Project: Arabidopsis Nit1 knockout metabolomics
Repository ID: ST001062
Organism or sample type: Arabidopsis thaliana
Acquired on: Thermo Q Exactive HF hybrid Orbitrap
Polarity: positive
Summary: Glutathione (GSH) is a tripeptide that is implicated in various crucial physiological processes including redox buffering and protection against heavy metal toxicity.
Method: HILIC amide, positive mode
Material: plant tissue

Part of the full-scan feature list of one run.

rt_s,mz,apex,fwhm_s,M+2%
124,341.1204,9.1e5,6,15
125,316.1394,1.9e6,5,-
125,127.1231,1.0e6,2,-
125,200.1469,9.5e5,2,-
125,350.2180,7.0e5,5,-
125,155.0704,6.3e5,8,-
125,247.1543,6.1e5,5,-
125,245.1055,6.9e5,2,-
126,137.0963,3.8e6,4,-
126,409.1629,7.7e5,5,-
126,416.2649,7.0e5,5,-
126,420.2233,6.1e5,5,-
126,135.0806,5.4e5,6,-
127,280.1227,5.4e5,2,-
127,133.1013,3.4e6,2,-
127,146.0603,2.8e6,4,-
127,207.0767,2.4e6,4,13
127,388.2335,1.9e6,6,-
127,234.1526,9.0e5,2,-
127,182.0815,6.9e5,5,-
127,308.1131,6.4e5,4,-
127,86.0602,6.1e5,6,-
128,330.1044,1.8e6,4,7
128,141.0040,1.8e6,5,-
128,183.0655,1.5e6,5,-
128,335.1605,1.4e6,6,-
128,117.0370,1.4e6,4,-
128,330.1974,1.3e6,2,-
128,220.0819,1.0e6,4,-
128,210.1572,7.7e5,11,-
128,146.0813,7.2e5,4,-
128,224.0768,3.1e6,29,-
128,207.0454,2.5e6,3,61
128,130.0500,2.0e6,7,-
128,325.1397,6.2e5,4,-
128,292.1183,6.1e5,5,-
128,90.0551,5.9e5,11,-
128,241.1073,5.6e5,5,-
128,296.2126,3.2e6,3,-
128,364.1971,3.1e6,5,-
